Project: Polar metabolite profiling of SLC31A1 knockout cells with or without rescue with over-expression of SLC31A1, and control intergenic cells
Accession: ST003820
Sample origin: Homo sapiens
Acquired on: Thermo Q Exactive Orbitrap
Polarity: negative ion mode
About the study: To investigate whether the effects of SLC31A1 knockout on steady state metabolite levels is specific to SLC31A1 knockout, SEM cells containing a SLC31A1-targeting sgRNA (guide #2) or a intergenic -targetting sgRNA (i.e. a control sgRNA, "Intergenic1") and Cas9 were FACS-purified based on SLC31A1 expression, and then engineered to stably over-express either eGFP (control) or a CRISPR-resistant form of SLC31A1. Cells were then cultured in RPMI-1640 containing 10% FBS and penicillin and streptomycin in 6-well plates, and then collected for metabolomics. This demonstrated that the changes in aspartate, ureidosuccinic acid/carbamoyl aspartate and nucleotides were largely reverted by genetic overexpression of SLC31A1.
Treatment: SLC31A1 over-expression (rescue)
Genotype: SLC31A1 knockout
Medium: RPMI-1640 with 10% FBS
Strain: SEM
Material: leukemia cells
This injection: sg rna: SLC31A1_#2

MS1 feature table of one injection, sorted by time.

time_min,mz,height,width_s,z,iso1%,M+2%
10.31,246.955,9.8e5,13,-,-,-
10.31,277.931,7.3e5,16,-,-,-
10.31,136.892,6.3e5,45,-,-,-
10.31,197.979,5.5e5,10,-,-,-
10.31,184.955,5.1e5,13,-,-,-
10.31,103.040,4.9e5,11,-,-,-
10.31,496.886,4.5e5,20,-,-,-
10.31,118.023,3.9e5,13,-,-,-
10.31,186.038,3.7e5,14,-,-,-
10.31,319.048,3.5e5,8,-,-,-
10.31,710.049,2.8e5,13,-,-,-
10.31,154.996,2.8e5,8,-,-,-
10.31,277.964,2.5e5,13,-,-,-
10.31,564.964,2.5e5,10,-,-,-
10.31,229.986,2.5e5,3,-,-,-
10.31,492.897,2.5e5,21,-,-,-
10.33,302.534,1.7e6,14,-,-,-
10.33,613.141,7.1e5,13,1,27,6
10.33,197.977,6.2e5,19,-,-,-
10.33,220.046,3.7e5,22,-,-,-
10.33,127.999,3.7e5,8,-,-,-
10.33,73.030,3.5e5,29,-,-,-
10.33,219.015,2.9e5,16,-,-,-
10.33,313.044,2.8e5,12,-,-,-
10.36,390.982,1.1e6,16,1,16,7
10.36,364.057,4.4e5,11,-,-,-
10.36,248.041,4.0e5,11,-,-,-
10.36,389.986,3.8e5,11,-,-,-
10.36,268.916,3.6e5,11,-,-,-
10.36,258.038,2.9e5,10,-,-,-
10.36,173.026,2.6e5,18,-,-,-
10.38,458.903,9.9e5,26,-,-,-
10.39,347.043,2.6e6,11,1,15,-
10.39,365.053,1.8e6,10,1,12,2
10.39,586.993,5.5e5,10,-,-,-
10.39,460.901,5.4e5,24,1,21,4
10.39,791.940,4.7e5,10,1,55,-
10.39,382.080,3.5e5,11,-,-,-
10.39,232.925,3.3e5,12,-,-,-
10.39,168.991,2.5e5,11,-,-,-
10.41,346.047,6.0e5,11,-,-,-
10.41,273.942,5.6e5,11,-,-,-
10.41,202.072,4.1e5,26,-,-,-
10.43,372.971,1.3e6,12,-,-,-
10.43,371.975,2.9e5,15,-,-,-
10.43,468.959,2.8e5,13,1,31,-
10.44,447.959,8.5e5,8,1,26,10
10.44,127.004,7.1e5,40,-,-,-
10.44,157.014,6.0e5,11,-,-,-
10.44,295.885,5.6e5,21,-,-,-
10.44,313.004,3.3e5,13,-,-,-
10.44,88.012,2.5e5,18,-,-,-
10.46,423.040,2.7e5,6,-,-,-
10.47,426.058,1.0e6,9,-,-,-
10.47,294.993,9.9e5,17,-,-,-
10.47,217.016,6.8e5,13,-,-,-
10.47,465.970,6.8e5,8,1,28,-
10.47,487.021,5.9e5,8,1,23,-
10.47,381.049,5.8e5,16,1,14,-
10.47,130.999,5.0e5,19,-,-,-
10.47,362.042,3.8e5,11,-,-,-
10.47,272.934,3.7e5,11,-,-,-
10.47,294.831,3.3e5,9,-,-,-
10.47,343.029,3.0e5,11,-,-,-
10.47,281.028,2.6e5,7,-,-,-
10.49,390.037,3.3e6,9,-,-,-
10.49,383.047,2.7e6,12,1,15,4
10.49,419.069,8.2e5,12,1,23,-
10.49,293.052,4.5e5,13,1,17,-
10.49,99.009,2.9e6,24,-,-,-
10.49,401.058,2.6e6,11,1,18,4
10.49,165.040,1.7e6,24,-,-,-
10.49,85.030,1.6e6,22,-,-,-
10.49,173.009,1.1e6,18,-,-,-
10.49,83.014,8.0e5,22,-,-,-
10.49,308.956,7.2e5,12,1,12,-
10.49,229.944,6.4e5,15,1,25,-
10.49,218.030,6.3e5,40,-,-,-
10.49,226.950,4.0e5,11,-,-,-
10.49,249.025,3.7e5,13,-,-,-
10.49,397.043,3.1e5,19,-,-,-
10.49,112.012,3.0e5,21,-,-,-
10.49,210.934,2.8e5,16,-,-,-
10.49,293.997,2.7e5,16,-,-,-
10.49,237.025,2.6e5,4,-,-,-
10.49,425.004,2.5e5,10,-,-,-
10.51,363.038,1.1e6,15,1,17,-
10.51,245.030,4.8e5,13,-,-,-
10.51,345.027,3.8e5,10,-,-,-
10.52,127.004,1.0e6,5,-,-,-
10.52,152.981,6.5e5,21,-,-,-
10.52,154.014,5.9e5,161,-,-,-
10.52,463.954,5.2e5,17,-,-,-
10.52,253.050,2.8e5,9,-,-,-
10.54,251.041,1.4e6,15,-,-,-
10.54,378.037,3.9e5,14,-,-,-
10.55,232.015,2.5e5,11,-,-,-
10.57,96.977,1.2e6,11,-,-,-
10.57,399.042,8.2e5,10,-,-,-
10.57,189.021,7.5e5,14,-,-,-
